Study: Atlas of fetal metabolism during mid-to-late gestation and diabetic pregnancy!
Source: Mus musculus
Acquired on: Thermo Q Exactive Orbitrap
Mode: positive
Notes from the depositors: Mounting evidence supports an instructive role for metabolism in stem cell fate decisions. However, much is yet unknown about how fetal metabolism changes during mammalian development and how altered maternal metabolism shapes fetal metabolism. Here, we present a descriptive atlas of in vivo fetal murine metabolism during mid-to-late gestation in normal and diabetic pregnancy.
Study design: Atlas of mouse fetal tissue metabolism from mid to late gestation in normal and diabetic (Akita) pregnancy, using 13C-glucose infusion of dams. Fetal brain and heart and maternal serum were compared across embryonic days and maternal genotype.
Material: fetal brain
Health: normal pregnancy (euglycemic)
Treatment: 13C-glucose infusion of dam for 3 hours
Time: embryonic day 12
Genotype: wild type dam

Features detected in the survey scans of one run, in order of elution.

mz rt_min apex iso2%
194.0373 10.69 3.2e4 -
606.0830 10.69 3.0e4 -
214.0741 10.69 2.7e4 -
195.0407 10.69 2.7e4 -
205.1292 10.69 2.4e4 -
139.0024 10.69 2.3e4 -
192.0500 10.69 2.1e4 -
363.1388 10.69 2.0e4 -
225.0795 10.69 1.7e4 -
149.0353 10.69 1.2e4 -
148.0319 10.69 1.2e4 -
239.0950 10.69 1.0e4 -
297.0560 10.75 1.7e5 22
218.0257 10.75 1.0e5 -
407.0420 10.75 8.6e4 -
264.0707 10.75 7.0e4 -
256.0295 10.75 6.9e4 24
409.0486 10.75 4.2e4 -
408.0454 10.75 4.1e4 -
219.0295 10.75 3.4e4 -
250.0374 10.75 3.0e4 -
286.0526 10.75 2.7e4 -
278.0114 10.75 2.6e4 -
528.9408 10.75 2.3e4 -
410.0518 10.75 2.1e4 -
256.0421 10.75 2.1e4 -
226.0825 10.75 1.3e4 -
313.0334 10.75 1.2e4 -
720.9529 10.75 1.2e4 -
354.0061 10.75 1.1e4 -
407.0294 10.75 1.1e4 -
209.9809 10.75 1.1e4 -
192.1671 10.75 7.4e3 -
212.0133 10.80 1.4e5 -
236.9977 10.80 6.5e4 21
243.1369 10.80 2.2e4 -
426.1030 10.80 1.3e4 -
356.0569 10.80 1.3e4 -
272.0070 10.80 1.1e4 -
118.0520 10.80 1.0e4 -
279.0145 10.80 9.2e3 -
149.0829 10.80 8.2e3 -
286.2005 10.80 6.0e3 -
212.1787 10.86 9.3e4 -
341.0022 10.86 3.3e4 -
258.9793 10.86 1.1e4 -
189.1339 10.86 9.8e3 -
252.9714 10.86 9.4e3 -
299.9932 10.91 9.0e3 -
180.0863 10.91 8.7e3 -
103.0869 10.91 8.6e3 -
249.1956 10.91 6.0e3 -
505.9574 10.96 5.5e4 -
546.9858 10.96 3.5e4 -
505.9736 10.96 2.6e4 -
219.1337 10.96 1.0e4 -
603.9354 10.96 9.0e3 -
190.1565 10.96 8.6e3 -
264.1587 10.96 6.9e3 -
328.0741 11.03 1.7e5 -
306.0746 11.03 1.1e5 -
344.0481 11.03 3.6e4 -
263.0865 11.03 3.3e4 -
257.1520 11.03 3.3e4 -
409.1554 11.03 3.2e4 -
522.9865 11.03 3.1e4 -
539.1619 11.03 3.1e4 -
527.9389 11.03 2.0e4 -
118.0522 11.03 1.1e4 -
164.0080 11.03 1.1e4 -
317.1532 11.03 7.5e3 -
156.0250 11.03 7.2e3 -
215.1636 11.03 6.7e3 -
170.1285 11.03 6.6e3 -
193.0016 11.03 5.8e3 -
113.0711 11.03 5.7e3 -
284.2940 11.03 5.4e3 -
175.1438 11.08 3.2e4 -
298.1865 11.08 2.1e4 -
213.1217 11.08 1.1e4 -
402.2252 11.08 8.8e3 -
186.1121 11.08 6.6e3 -
464.0801 11.14 6.2e4 28
133.0929 11.14 3.1e4 -
133.1151 11.14 3.0e4 -
133.0759 11.14 1.5e4 -
486.0617 11.14 1.1e4 -
214.6463 11.14 8.1e3 -
167.1064 11.14 7.6e3 -
342.1691 11.14 7.2e3 -
187.0962 11.14 5.9e3 -
155.0788 11.20 7.3e4 -
344.1839 11.20 5.7e4 -
424.1008 11.20 5.0e4 -
136.1070 11.20 2.3e4 -
70.0658 11.20 1.8e4 -
177.0865 11.20 9.0e3 -
275.0369 11.20 7.8e3 -
196.0928 11.20 6.1e3 -
153.0907 11.20 5.7e3 -
212.0588 11.25 5.9e4 -
133.1132 11.25 5.3e4 -
133.1365 11.25 4.8e4 -
134.0941 11.25 4.1e4 -
133.1024 11.25 2.8e4 -
133.1012 11.25 2.6e4 -
163.1074 11.25 2.4e4 -
177.0607 11.25 2.3e4 -
466.1114 11.25 1.5e4 -
116.0843 11.25 1.3e4 -
133.1180 11.25 1.2e4 -
116.0570 11.25 1.2e4 -
116.1037 11.25 1.1e4 -
195.0588 11.25 8.6e3 -
140.0210 11.25 6.5e3 -
551.9522 11.25 5.9e3 -
122.0601 11.25 5.1e3 -
133.0799 11.31 5.5e4 -
267.0040 11.31 1.3e4 -
183.9744 11.31 5.7e3 -
306.1803 11.31 4.8e3 -
133.1387 11.38 4.4e4 -
201.9725 11.38 1.4e4 -
235.1640 11.38 1.2e4 -
240.9245 11.38 8.8e3 -
222.9204 11.38 8.0e3 -
206.0549 11.38 7.9e3 -
260.0100 11.38 6.2e3 -
186.9116 11.38 5.6e3 -
150.0759 11.38 5.2e3 -
369.2485 11.43 1.1e5 -
142.9479 11.43 7.7e4 -
100.1124 11.43 5.6e4 -
203.0062 11.43 2.5e4 -
217.9496 11.43 1.5e4 -
158.9217 11.43 1.1e4 -
198.9430 11.43 1.0e4 -
262.9063 11.43 7.7e3 -
92.0710 11.43 7.3e3 -
358.0289 11.49 2.5e4 -
185.1281 11.49 1.9e4 -
362.9840 11.49 1.7e4 -
242.9988 11.49 1.2e4 -
432.8853 11.49 6.0e3 -
133.0607 11.49 5.0e3 -
598.0664 11.54 1.2e5 18
603.0227 11.54 3.4e4 -
405.0082 11.54 2.5e4 -
604.0867 11.54 1.9e4 -
601.0763 11.54 1.9e4 -
422.0348 11.54 1.4e4 -
625.0049 11.54 1.2e4 -
357.2485 11.60 1.0e5 -
179.1282 11.60 2.3e4 -
174.1598 11.60 1.4e4 -
190.1313 11.60 1.1e4 -
229.1989 11.60 6.9e3 -
178.9858 11.60 5.9e3 -
523.9966 11.67 1.6e5 9
164.1279 11.67 4.7e4 -
183.1100 11.67 3.7e4 -
161.0732 11.67 2.7e4 -
562.9924 11.67 2.6e4 -
545.9794 11.67 2.5e4 -
581.0028 11.67 1.6e4 -
196.1175 11.67 9.2e3 -
545.9626 11.67 9.0e3 -
218.1496 11.67 8.5e3 -
561.9430 11.67 8.2e3 -
541.0229 11.67 7.6e3 -
567.9461 11.67 7.6e3 -
116.1071 11.67 7.6e3 -
257.0990 11.67 6.5e3 -
567.9621 11.67 6.1e3 -
385.1457 11.67 5.6e3 -
665.9240 11.67 5.2e3 -
153.0504 11.67 5.0e3 -
372.2152 11.72 6.6e4 -
563.9761 11.72 3.7e4 19
586.9927 11.72 2.3e4 -
144.1017 11.72 2.3e4 -
162.1253 11.72 2.1e4 -
810.1357 11.72 1.8e4 -
585.9580 11.72 1.5e4 -
205.0923 11.72 1.5e4 -
643.9412 11.72 7.6e3 -
118.1002 11.72 7.3e3 -
205.1180 11.72 6.7e3 -
202.1435 11.72 6.5e3 -
281.0866 11.72 6.2e3 -
166.9747 11.72 5.6e3 -
82.0142 11.72 4.8e3 -
177.1483 11.72 4.7e3 -
212.0155 11.78 5.9e4 -
243.1572 11.78 2.4e4 -
188.1390 11.78 1.5e4 -
254.1606 11.78 8.7e3 -
187.0962 11.78 7.3e3 -
331.0012 11.78 6.4e3 -
91.0542 11.78 4.6e3 -
